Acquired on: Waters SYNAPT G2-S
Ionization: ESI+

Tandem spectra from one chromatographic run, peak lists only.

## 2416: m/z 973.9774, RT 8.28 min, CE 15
(120.081 9260); (136.077 5780); (138.063 7035); (711.474 5341); (732.590 4986); (753.531 5598); (762.632 6824); (825.568 5356); (866.075 6710); (879.161 8065); (888.188 5185); (908.647 5526); (914.883 5185); (933.588 5555); (942.218 5313); (943.416 6335); (944.406 7080); (948.262 10000); (956.054 5043); (957.551 7319); (960.280 5256); (964.858 7991); (967.287 6135); (968.289 5472); (969.677 5541); (970.888 6044); (971.663 8275); (972.026 6255)

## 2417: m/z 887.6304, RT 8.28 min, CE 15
(84.082 3547); (86.098 5039); (120.080 6289); (129.103 9067); (136.076 4653); (688.370 5298); (742.015 6367); (764.510 3762); (798.604 4612); (812.741 3870); (821.275 5928); (823.242 3943); (827.145 5884); (832.133 4407); (848.674 10000); (852.393 5376); (854.781 4849); (855.061 3933); (855.845 4709); (857.818 4709); (874.284 7764); (879.475 3662); (882.485 5605); (882.568 4741); (882.777 3545); (883.472 5103); (884.188 5317); (885.669 3911)

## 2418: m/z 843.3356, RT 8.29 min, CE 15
(84.080 5654); (86.096 9604); (91.055 5254); (110.071 4509); (120.080 10000); (129.101 6616); (136.076 5845); (627.252 4575); (675.304 5034); (698.293 4448); (702.208 5166); (724.515 8638); (732.451 6782); (746.297 4780); (746.589 4282); (748.095 5229); (766.518 4165); (773.342 5728); (790.454 6831); (796.701 4666); (800.176 5459); (801.081 4153); (826.387 6948); (830.892 9805); (830.978 4756); (836.662 4729); (840.921 5576); (841.072 7061)

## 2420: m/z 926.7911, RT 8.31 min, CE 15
(70.065 3866); (84.080 4017); (86.097 4415); (110.071 4107); (120.082 5534); (136.077 3645); (777.757 4887); (790.583 3989); (813.883 3978); (843.269 5739); (847.410 4759); (852.816 4797); (857.823 3753); (861.420 3896); (862.190 3824); (864.737 3652); (865.542 3978); (874.038 3460); (877.172 6658); (878.684 3806); (887.794 3845); (892.312 3529); (892.631 4189); (897.187 4099); (904.816 4474); (916.081 10000); (917.842 3442); (918.165 3573)

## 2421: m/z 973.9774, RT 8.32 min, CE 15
(129.102 4556); (136.076 4761); (644.070 4707); (745.045 6455); (790.952 6445); (816.733 5088); (841.246 5962); (842.650 4839); (859.628 5547); (882.440 4463); (914.189 5615); (923.006 6821); (936.782 7495); (939.407 5640); (939.513 4312); (940.813 5737); (948.313 10000); (952.742 5293); (953.744 4370); (957.499 4827); (967.868 7808); (968.748 6245); (969.173 4341); (970.072 6313); (970.582 6958); (970.779 5078); (972.441 7222); (973.963 4575)

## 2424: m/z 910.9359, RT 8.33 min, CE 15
(56.993 5942); (61.066 5405); (63.961 5474); (67.948 5342); (78.893 9028); (81.072 6519); (95.944 5083); (109.070 6421); (172.168 6211); (767.976 5171); (788.018 4751); (795.412 5513); (800.111 5752); (811.844 7261); (821.651 6704); (832.181 6660); (846.416 5771); (858.137 6436); (881.684 4712); (890.562 5513); (892.671 7480); (896.112 5605); (897.683 5005); (898.225 6021); (901.790 6909); (905.658 5620); (907.860 5029); (908.856 10000)

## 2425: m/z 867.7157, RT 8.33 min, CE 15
(84.079 6787); (86.097 6582); (120.081 6074); (129.103 9482); (136.076 8921); (687.203 5059); (702.146 6279); (718.920 5669); (734.782 6328); (743.754 6060); (746.509 6548); (792.240 5903); (796.584 5752); (806.023 10000); (816.756 5737); (821.431 6987); (822.244 5649); (822.876 5024); (829.527 5229); (835.093 6777); (836.235 5127); (844.922 5464); (846.411 6279); (849.944 4958); (853.502 9321); (858.751 7715); (863.308 5112); (865.785 5264)

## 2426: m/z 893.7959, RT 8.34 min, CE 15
(84.081 5287); (86.097 7597); (120.081 9193); (129.102 6876); (136.076 5804); (306.672 4920); (706.689 4507); (809.764 4125); (813.013 6876); (814.052 5049); (825.614 5441); (826.645 4877); (827.791 5542); (835.301 4821); (846.833 4325); (854.203 10000); (860.429 9082); (864.882 8762); (865.513 6266); (868.078 4307); (871.897 4498); (882.437 4233); (882.940 6593); (886.605 9809); (889.065 4556); (890.451 4803); (890.649 5490); (890.838 4864)

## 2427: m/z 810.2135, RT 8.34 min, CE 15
(70.065 4861); (84.081 3809); (86.097 3442); (120.081 7363); (129.102 8232); (136.077 6064); (209.111 6499); (704.807 4922); (708.872 3770); (731.489 4561); (743.809 4097); (744.370 3950); (745.527 4561); (753.860 3149); (764.053 4324); (767.793 4536); (770.201 8701); (773.899 3250); (777.516 3792); (778.759 10000); (788.241 5171); (790.904 4763); (791.577 5566); (792.413 3193); (796.881 4480); (798.263 3398); (799.946 6670); (807.409 3567)

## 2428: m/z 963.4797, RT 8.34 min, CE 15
(70.066 5625); (86.097 4109); (120.080 5435); (129.103 6553); (136.076 7217); (707.479 4893); (745.447 3933); (831.433 4939); (844.276 9316); (875.140 6514); (883.238 4351); (893.768 10000); (895.606 4167); (897.470 4954); (916.914 3994); (920.307 5332); (920.899 7041); (927.653 4241); (931.848 4658); (932.956 5273); (939.832 5420); (941.186 5874); (942.344 5132); (951.422 4102); (951.475 5049); (956.951 6401); (957.357 8081); (963.493 7705)

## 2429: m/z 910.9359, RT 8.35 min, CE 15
(86.096 5161); (120.082 4250); (129.103 7236); (136.075 4709); (745.451 4678); (748.204 10000); (753.683 7842); (763.211 4504); (786.390 4578); (798.182 4233); (799.932 5859); (800.255 4062); (812.322 3967); (821.420 3918); (824.673 4221); (829.091 4275); (830.873 6899); (843.339 5122); (875.008 4805); (875.471 4053); (884.244 4011); (888.109 4561); (889.259 4814); (890.208 7197); (890.472 3936); (891.472 4766); (893.728 4360); (903.134 7290)

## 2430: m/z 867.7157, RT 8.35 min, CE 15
(84.081 5308); (86.097 7759); (120.081 6904); (129.102 8652); (136.076 7065); (184.937 7856); (351.724 5659); (715.161 4248); (751.792 4573); (766.584 10000); (778.953 3921); (800.398 6270); (801.263 3962); (802.360 6294); (807.422 4287); (815.146 4060); (818.463 8057); (826.768 3962); (828.049 5645); (837.186 3936); (839.959 4138); (841.047 3948); (841.705 4722); (845.214 4680); (846.826 6973); (850.334 8169); (859.874 4058); (865.549 4451)

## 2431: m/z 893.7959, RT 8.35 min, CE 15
(84.081 5845); (86.097 5435); (110.071 4678); (120.082 6685); (129.102 10000); (136.076 6167); (763.633 4204); (778.606 3821); (782.252 4661); (805.822 4695); (807.108 3689); (812.730 3865); (820.717 4214); (854.116 3604); (856.840 3613); (860.573 3745); (864.608 4695); (870.760 4019); (871.508 3689); (876.097 5176); (881.862 3625); (885.880 4421); (886.489 7041); (890.218 4355); (891.122 4597); (891.963 4792); (892.000 3909); (893.791 8130)

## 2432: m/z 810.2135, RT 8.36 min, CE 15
(70.066 6445); (84.081 5581); (86.097 5688); (120.082 5518); (129.103 7378); (136.076 6553); (159.091 3391); (537.826 3125); (632.847 3328); (704.664 3906); (746.420 3167); (750.308 3279); (751.153 3015); (753.636 3806); (768.418 4795); (768.879 3987); (771.707 4543); (772.541 3020); (776.079 3616); (790.501 3323); (791.812 9824); (792.736 5708); (793.038 3601); (799.331 3496); (799.634 3430); (800.488 4131); (803.431 4475); (807.732 10000)

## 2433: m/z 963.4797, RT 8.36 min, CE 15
(70.065 4250); (86.097 4751); (790.397 4741); (820.242 4810); (840.047 4556); (850.152 4834); (870.012 4636); (876.735 4185); (882.399 4788); (892.008 4822); (896.996 4624); (899.005 6260); (901.765 4207); (903.239 6646); (906.520 8276); (912.859 6499); (924.753 4556); (927.360 5654); (935.781 4648); (951.526 8970); (955.419 4370); (955.995 5029); (956.019 5518); (956.768 4463); (959.386 10000); (960.037 6074); (961.809 7007); (963.481 4587)

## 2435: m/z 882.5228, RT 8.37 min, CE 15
(53.056 6138); (59.073 6646); (64.967 8354); (79.063 5581); (106.136 5054); (113.050 7759); (119.948 5024); (120.081 6313); (129.099 5835); (165.910 4946); (189.094 4993); (379.382 6191); (761.618 6440); (783.290 6450); (791.903 5552); (801.422 7969); (808.510 6079); (814.729 6138); (826.850 7139); (830.438 4836); (830.858 6113); (833.175 7021); (844.265 5571); (850.579 6387); (857.223 5947); (863.076 7593); (864.572 10000); (865.585 6460)

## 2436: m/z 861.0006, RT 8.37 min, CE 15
(84.081 3293); (86.097 10000); (120.081 5142); (129.103 7700); (136.076 6406); (160.097 3127); (161.825 8755); (256.312 3130); (725.565 4033); (763.145 3909); (779.613 3098); (786.601 3992); (793.361 3816); (794.256 5508); (800.368 3972); (804.363 3684); (810.841 3982); (821.391 6577); (822.985 3704); (829.670 3857); (831.430 5366); (832.477 4248); (844.297 3149); (846.613 4309); (851.590 4114); (852.012 6299); (854.657 5356); (855.425 3540)

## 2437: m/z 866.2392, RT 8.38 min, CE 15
(70.065 6890); (84.045 4114); (84.081 4836); (86.097 8809); (120.081 9395); (129.102 9414); (136.077 4446); (730.368 4316); (743.572 4041); (813.150 4924); (813.177 4333); (826.206 4153); (826.444 4160); (831.876 4275); (832.633 4207); (833.643 4773); (839.925 3931); (840.878 4607); (844.331 5747); (845.645 4028); (845.934 6470); (853.627 4041); (853.746 4592); (857.822 4263); (858.132 10000); (859.150 8232); (861.624 7681); (862.966 4939)

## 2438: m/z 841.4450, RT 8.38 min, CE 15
(70.066 5212); (84.081 7621); (86.097 8286); (120.080 7933); (129.102 8486); (136.076 4650); (207.229 4058); (237.904 4131); (712.929 6726); (737.755 4611); (758.638 5239); (764.879 7362); (766.645 3669); (774.319 6031); (777.625 6004); (781.144 6243); (782.991 6961); (799.428 4973); (801.694 3919); (819.307 4446); (822.248 3743); (824.492 10000); (826.216 4982); (827.643 3908); (828.659 4046); (832.524 4611); (836.724 4973); (839.836 5480)

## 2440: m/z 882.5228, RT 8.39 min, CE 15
(84.081 3917); (86.097 5018); (110.071 4368); (120.081 7314); (129.102 6346); (136.075 5436); (702.957 3769); (727.332 3781); (751.350 3736); (763.761 4014); (803.610 5529); (805.496 4468); (806.125 4459); (814.920 3990); (819.939 5321); (824.943 3745); (828.073 10000); (831.848 4120); (841.357 5169); (843.337 3769); (843.533 3987); (844.816 9347); (855.586 5856); (859.884 5856); (862.145 5121); (872.191 6661); (880.451 6939); (880.624 3978)

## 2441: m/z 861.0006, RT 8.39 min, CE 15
(70.066 3430); (84.081 6895); (86.097 6270); (110.072 4102); (120.082 7910); (129.102 5464); (136.076 7842); (183.149 3394); (711.386 4751); (720.175 3716); (724.387 3584); (732.464 3682); (760.987 5312); (763.854 4148); (773.894 3896); (777.357 5005); (800.731 6499); (805.435 6582); (816.420 4956); (829.719 6572); (835.189 3621); (842.569 4580); (846.472 4736); (850.853 6753); (852.675 4641); (857.404 5142); (858.438 3884); (859.489 10000)

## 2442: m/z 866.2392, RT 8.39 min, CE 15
(84.081 3931); (86.097 7832); (120.081 7402); (129.102 5122); (136.076 4065); (708.428 4299); (719.360 5327); (736.579 6519); (739.918 5537); (753.075 10000); (761.745 4326); (763.749 3921); (766.665 5815); (778.503 4753); (780.411 4238); (785.608 5967); (789.425 4326); (797.222 4614); (798.127 4868); (811.640 4426); (811.999 9004); (815.499 3896); (828.990 5220); (844.642 4072); (846.834 4973); (848.250 4148); (857.880 4175); (859.317 4717)

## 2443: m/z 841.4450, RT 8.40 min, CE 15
(70.066 3872); (84.081 8491); (86.097 8643); (110.072 5679); (120.081 10000); (129.102 9365); (136.076 4080); (699.397 3342); (717.433 3906); (753.966 4121); (754.646 4194); (761.956 3193); (776.447 4165); (786.192 4749); (807.335 3301); (809.448 3313); (810.508 4109); (820.478 3401); (822.026 3291); (822.373 4185); (827.229 9453); (827.540 3333); (833.876 4514); (834.701 3640); (837.556 5591); (839.053 3225); (839.377 6836); (839.441 3218)

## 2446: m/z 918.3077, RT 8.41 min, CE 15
(56.062 5557); (67.954 5493); (73.966 6567); (79.900 6592); (81.049 5654); (85.078 7778); (87.076 6929); (94.934 6494); (101.850 6353); (128.107 4902); (139.107 9766); (144.968 5825); (193.249 7490); (296.261 6162); (766.584 5796); (793.737 4714); (804.760 4526); (816.501 5615); (818.722 10000); (825.255 6309); (828.965 4783); (885.598 5723); (889.311 6973); (891.065 6226); (896.566 5981); (897.984 6357); (910.829 6177); (915.485 4958)

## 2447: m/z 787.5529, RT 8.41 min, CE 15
(70.066 4072); (84.081 5566); (86.097 6768); (110.072 6089); (120.082 9287); (129.103 6196); (136.076 10000); (141.103 3218); (159.093 3132); (586.316 3052); (608.415 6060); (689.480 2900); (699.833 3547); (703.546 3186); (722.646 3413); (726.753 3022); (731.788 6060); (732.607 3323); (744.536 3652); (746.388 3533); (749.073 4133); (751.495 3096); (752.262 3862); (756.124 5503); (761.905 5635); (771.403 3638); (773.916 2998); (784.111 3442)

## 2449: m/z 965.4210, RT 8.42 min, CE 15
(136.076 3870); (201.884 3823); (768.134 9497); (815.141 5044); (865.694 4043); (868.160 7764); (881.388 4946); (899.558 4111); (901.797 10000); (907.272 4180); (916.506 4233); (920.405 4565); (920.765 5586); (921.294 4663); (929.582 6387); (934.679 3804); (935.152 6113); (938.631 5171); (941.369 5923); (952.065 5894); (956.491 5283); (956.873 4780); (961.886 3921); (962.256 4434); (962.812 4211); (963.383 3838); (963.534 3865); (965.428 9810)

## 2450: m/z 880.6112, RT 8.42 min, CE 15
(84.082 4844); (86.098 8252); (120.081 7095); (129.103 5029); (136.076 8271); (688.919 4368); (715.623 8018); (725.259 4521); (778.836 3647); (788.822 5737); (795.036 3850); (810.684 4072); (811.769 5454); (813.551 4192); (824.395 3909); (830.693 3755); (848.046 4143); (848.975 4497); (850.255 4995); (860.757 4001); (864.547 3955); (864.567 8936); (868.896 4956); (869.309 3672); (871.550 9692); (873.792 4062); (874.023 5903); (878.573 10000)

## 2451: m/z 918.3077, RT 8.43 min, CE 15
(86.096 3699); (129.103 4307); (136.076 3628); (800.481 7412); (811.844 4116); (816.972 4207); (828.597 4424); (833.648 4932); (845.662 5796); (851.159 6421); (862.179 3577); (864.510 7490); (866.163 3582); (868.402 6152); (871.411 4602); (871.932 3879); (872.374 4033); (884.750 9385); (895.135 7402); (898.595 4792); (906.124 5151); (907.328 6279); (907.760 10000); (909.642 4106); (912.095 4978); (915.265 6104); (915.928 3840); (916.164 5220)

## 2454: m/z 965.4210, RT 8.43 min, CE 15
(70.066 6048); (120.081 8528); (129.102 5149); (136.075 5477); (702.246 5663); (796.591 5899); (813.726 6220); (865.884 6734); (878.690 10000); (892.401 6190); (899.989 6492); (904.841 5935); (907.315 5484); (908.258 5093); (914.630 5272); (921.418 6645); (923.958 6177); (933.669 9688); (934.586 5590); (937.612 5332); (946.108 6734); (954.904 7686); (955.532 8481); (958.228 5000); (959.710 6658); (960.647 6356); (962.094 7381); (962.724 5076)

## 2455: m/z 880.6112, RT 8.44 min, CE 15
(84.082 4568); (120.080 7524); (129.102 5898); (136.075 4895); (159.092 5459); (656.789 5332); (771.163 6289); (772.112 4929); (776.008 6201); (782.978 3916); (794.133 10000); (815.296 5239); (821.080 5771); (822.271 4812); (826.541 3987); (832.612 4409); (834.115 4216); (837.988 4802); (838.862 4072); (849.676 5059); (854.448 4177); (858.868 4902); (859.708 3840); (869.384 4929); (870.849 7378); (875.731 3955); (876.930 3931); (876.994 4189)

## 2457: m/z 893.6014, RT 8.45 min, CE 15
(55.023 5044); (60.015 5557); (78.985 7729); (86.097 4780); (102.016 5298); (105.066 5298); (120.081 6245); (127.066 9214); (129.102 4934); (324.265 7456); (408.471 6118); (766.101 5142); (773.777 4927); (791.365 4714); (794.873 7041); (823.229 5488); (823.443 6421); (839.475 4355); (842.828 10000); (845.273 5576); (851.042 6289); (856.575 6641); (865.779 6123); (880.702 7861); (882.330 5894); (883.356 4905); (885.065 5630); (889.331 4504)

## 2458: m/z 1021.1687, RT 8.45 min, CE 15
(84.081 4755); (86.097 5761); (120.082 4987); (129.103 5106); (204.838 5461); (297.263 5381); (801.344 4797); (842.987 5448); (856.951 4560); (901.056 7090); (908.983 4776); (942.788 5719); (943.352 5178); (955.324 7327); (956.863 6743); (962.443 6709); (981.088 5922); (985.539 10000); (990.258 4662); (1000.800 4966); (1001.417 5618); (1003.078 4640); (1012.270 6459); (1016.576 6045); (1017.819 5283); (1017.967 7885); (1018.475 8642); (1018.978 5605)

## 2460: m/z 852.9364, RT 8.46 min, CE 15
(70.066 6528); (84.080 5405); (86.097 4968); (110.072 7437); (120.081 8730); (129.102 8223); (136.076 10000); (663.557 5811); (732.959 5186); (759.856 4753); (760.390 5117); (767.522 7559); (777.820 5103); (781.677 5234); (783.033 5977); (785.464 4807); (791.244 4819); (799.179 5942); (813.428 4885); (824.516 7427); (832.272 8354); (832.410 4729); (833.403 7427); (834.176 8569); (834.924 5610); (846.585 5161); (850.932 5034); (851.151 4622)

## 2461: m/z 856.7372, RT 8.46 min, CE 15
(84.081 4224); (86.098 4644); (120.081 6802); (129.101 4817); (136.076 6606); (654.871 4841); (696.890 5107); (731.235 7041); (752.586 5078); (758.192 6396); (774.599 4329); (775.902 5342); (777.800 3948); (780.063 6855); (782.029 5259); (801.013 7344); (801.434 4092); (808.552 4053); (812.338 10000); (814.217 5015); (828.429 3933); (831.857 4685); (838.186 4211); (838.266 5737); (841.085 4263); (842.099 5078); (850.332 5000); (851.019 6382)

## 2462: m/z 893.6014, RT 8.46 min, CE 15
(84.045 3042); (84.082 5352); (86.097 5854); (120.081 6567); (129.103 10000); (136.076 5161); (734.785 7471); (781.610 3772); (800.125 3560); (800.779 4814); (817.114 4629); (827.676 3921); (833.430 5205); (841.903 3313); (853.163 4487); (854.847 4568); (857.074 4285); (862.564 4575); (863.005 3401); (864.397 8188); (876.357 3762); (881.933 3645); (882.338 4656); (883.201 3613); (886.136 3040); (889.504 4492); (891.730 3621); (891.848 4558)

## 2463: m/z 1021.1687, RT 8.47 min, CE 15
(120.081 3577); (129.104 5571); (787.648 3541); (806.399 4003); (837.640 5830); (843.686 3725); (866.860 7203); (877.021 5143); (878.571 5404); (931.677 4168); (941.615 4341); (954.755 3602); (956.704 4585); (962.422 3890); (970.994 3629); (973.526 4063); (983.262 10000); (990.487 4385); (990.966 4107); (994.401 3593); (1002.351 4234); (1007.309 3997); (1007.366 4316); (1012.229 4951); (1014.338 6154); (1016.308 5115); (1017.089 7115); (1021.177 8764)

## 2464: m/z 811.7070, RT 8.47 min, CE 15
(70.066 3455); (84.081 5356); (86.097 4209); (120.082 6670); (129.102 6724); (136.074 3281); (159.091 3647); (662.010 6201); (671.202 3789); (689.901 4478); (710.891 4094); (711.786 4783); (720.123 10000); (733.210 3774); (734.344 4299); (741.748 4629); (748.025 5410); (748.760 4604); (758.275 3445); (767.274 5347); (769.655 3496); (777.055 5435); (785.173 3445); (789.673 3469); (790.364 4897); (800.558 4209); (809.922 3240); (810.126 5703)

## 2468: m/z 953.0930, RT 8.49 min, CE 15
(56.889 5802); (56.925 5943); (82.117 5436); (129.158 5089); (316.192 9366); (368.810 5168); (799.560 9083); (803.248 6324); (824.488 6689); (859.403 5391); (885.676 5783); (891.722 5082); (894.669 6734); (896.784 6029); (898.670 5608); (902.639 5570); (907.414 10000); (908.185 7412); (910.678 5298); (915.815 7215); (925.348 5164); (925.745 6174); (941.544 8315); (942.304 6730); (944.374 6141); (946.743 6447); (949.616 5608); (951.244 6503)

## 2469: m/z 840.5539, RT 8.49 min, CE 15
(70.066 5673); (84.044 4465); (84.081 6227); (86.097 10000); (120.081 9144); (129.103 8232); (136.075 6318); (243.778 4333); (648.990 4217); (723.281 6695); (745.185 4820); (746.376 4178); (756.289 5465); (764.644 3981); (786.674 4921); (791.644 5622); (802.294 4780); (808.019 6802); (815.341 4085); (820.310 3953); (822.559 4130); (823.165 5856); (824.503 5794); (824.998 5667); (830.092 6120); (830.356 4465); (832.127 6030); (838.159 7866)

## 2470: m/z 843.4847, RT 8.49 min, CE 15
(86.097 7791); (120.082 8943); (129.102 9491); (136.077 8417); (159.093 7069); (165.076 6225); (669.506 5380); (697.411 9933); (746.649 7808); (753.961 7232); (766.086 5145); (776.398 5308); (780.614 6667); (783.480 5990); (795.748 6163); (800.754 5246); (805.026 8289); (805.560 7299); (806.838 5632); (808.982 7254); (811.817 6963); (812.414 6504); (814.156 5951); (828.947 6370); (830.714 6622); (832.089 6286); (836.350 10000); (841.317 7299)

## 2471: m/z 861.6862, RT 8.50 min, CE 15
(70.065 6221); (72.082 3926); (84.081 7129); (120.081 7793); (129.102 10000); (136.076 5884); (258.928 4358); (529.561 4167); (648.630 6724); (701.922 5161); (703.617 5288); (713.690 4868); (719.235 4143); (746.068 4512); (748.430 3953); (760.261 4155); (776.466 5264); (800.755 5986); (816.071 4639); (828.400 7017); (834.126 4246); (835.008 6685); (838.982 5854); (840.728 4500); (844.594 3953); (854.250 5908); (856.484 4409); (858.074 5708)

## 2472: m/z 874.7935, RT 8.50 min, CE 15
(70.065 4416); (86.097 9230); (120.082 6160); (129.104 6981); (136.076 8837); (640.399 6114); (687.194 4411); (722.559 5127); (738.632 5127); (748.368 7817); (764.548 6910); (797.306 5620); (816.319 6706); (831.116 4314); (837.216 10000); (838.608 7501); (840.082 5941); (843.717 4363); (847.842 6053); (850.759 5477); (854.635 5031); (856.160 5079); (857.555 8343); (861.983 7022); (862.983 7833); (867.253 5778); (870.595 4459); (871.472 4952)

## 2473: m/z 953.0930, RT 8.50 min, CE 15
(86.097 4830); (120.081 6164); (136.076 5561); (760.611 4080); (768.100 4523); (842.050 4405); (844.416 4437); (866.791 6101); (870.495 4730); (899.494 6043); (913.654 4130); (913.740 5343); (914.479 4686); (916.560 4772); (917.917 7542); (918.874 7254); (920.341 4555); (936.880 4484); (937.620 8962); (940.499 5781); (941.001 4366); (942.085 4248); (944.358 9817); (947.458 7552); (948.525 4327); (948.707 7306); (949.197 10000); (951.041 4505)

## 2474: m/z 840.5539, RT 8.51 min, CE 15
(70.065 4080); (84.080 6196); (86.097 8174); (120.081 9941); (129.102 10000); (136.076 6831); (183.149 3738); (198.861 9316); (695.489 5400); (714.810 4468); (731.217 5151); (747.205 4053); (751.238 6499); (751.827 4517); (763.231 6230); (765.790 4065); (775.313 3965); (794.578 7529); (800.190 4983); (800.636 4175); (823.500 4285); (829.783 4468); (830.031 5005); (833.057 3696); (834.153 3757); (836.636 3745); (838.187 5620); (838.626 3843)

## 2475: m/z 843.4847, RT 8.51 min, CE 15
(84.045 3760); (84.081 7617); (86.097 6699); (110.070 3887); (120.081 7671); (129.102 9727); (136.076 7104); (171.111 4014); (183.149 4094); (201.123 3738); (547.611 5796); (709.266 3630); (720.516 10000); (733.297 8047); (781.613 3975); (790.435 4265); (794.838 5293); (812.685 4189); (817.899 4055); (818.351 3691); (821.166 5088); (827.735 5869); (830.676 3948); (831.941 3721); (836.755 3994); (836.793 5278); (837.918 3782); (839.854 4236)

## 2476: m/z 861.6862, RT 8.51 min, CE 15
(70.065 3818); (86.097 7123); (120.080 8368); (129.103 10000); (471.308 5180); (724.327 4516); (732.236 4367); (735.967 4184); (742.807 7160); (745.873 4367); (768.344 3721); (780.238 4317); (786.300 7626); (786.876 4514); (796.905 4244); (802.298 4770); (810.220 4317); (813.893 3781); (815.434 4548); (823.750 5084); (834.228 4843); (837.807 3802); (838.639 4464); (845.212 5123); (851.065 6308); (853.822 6600); (859.071 7286); (859.943 6940)

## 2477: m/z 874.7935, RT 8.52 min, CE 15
(70.065 4282); (86.096 4812); (120.079 4387); (129.103 7383); (136.075 5063); (695.474 4468); (719.629 5806); (729.390 8516); (742.099 5361); (744.905 8638); (761.077 4038); (793.644 4297); (793.707 4368); (799.630 4685); (799.911 4785); (811.992 5903); (814.267 4482); (818.572 10000); (838.449 4180); (842.836 4009); (845.626 4468); (847.840 4070); (851.038 5532); (855.306 9897); (856.110 5962); (867.724 5488); (868.974 4109); (869.953 6694)

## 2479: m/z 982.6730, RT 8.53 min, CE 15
(59.075 5708); (71.024 5356); (145.963 5371); (820.283 5327); (824.459 5713); (830.756 5879); (837.253 5723); (874.211 7778); (883.476 6943); (884.227 6372); (884.876 6118); (893.439 5381); (893.860 5195); (900.930 5684); (920.799 5449); (922.944 6089); (925.285 5171); (931.785 5283); (935.879 6724); (957.257 6196); (958.419 6089); (959.096 7236); (963.385 7285); (969.921 5317); (970.594 5337); (976.014 6270); (978.132 7036); (979.444 10000)

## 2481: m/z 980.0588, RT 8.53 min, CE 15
(86.096 5612); (136.075 3869); (216.033 10000); (759.764 5391); (807.525 7085); (808.270 3784); (842.640 3519); (845.280 5452); (880.981 5799); (881.797 3776); (913.147 4280); (924.667 3857); (936.408 3764); (938.107 6192); (939.931 3930); (940.378 4936); (948.456 6694); (951.325 4443); (952.907 3930); (955.317 3971); (955.593 3569); (956.421 5741); (963.012 4166); (971.239 8927); (972.715 3764); (974.422 4886); (977.525 4880); (980.059 7633)

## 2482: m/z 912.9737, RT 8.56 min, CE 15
(120.080 6411); (129.102 6997); (688.776 4431); (726.806 6006); (768.249 4158); (774.112 4233); (780.614 4182); (789.349 4258); (791.085 5093); (819.757 4543); (824.686 4822); (827.211 4246); (836.524 4531); (837.465 5981); (851.105 7788); (858.504 5342); (867.891 4319); (871.637 4668); (872.869 4631); (885.638 6382); (886.448 5493); (891.619 4370); (898.864 6519); (899.311 4683); (900.338 6855); (901.020 5806); (901.197 10000); (907.905 4832)

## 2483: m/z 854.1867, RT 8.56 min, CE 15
(70.066 5557); (84.082 7466); (86.096 5874); (110.073 4087); (120.081 10000); (129.102 9316); (129.105 4946); (136.075 8286); (716.932 5068); (738.761 5186); (745.389 4644); (759.680 4612); (777.917 4497); (782.123 5537); (782.380 5610); (783.842 4675); (786.811 4956); (787.419 4561); (791.937 8140); (806.410 8125); (812.200 5352); (814.181 5083); (822.220 7188); (824.961 8301); (826.335 5942); (835.434 5674); (846.617 5234); (848.676 4546)
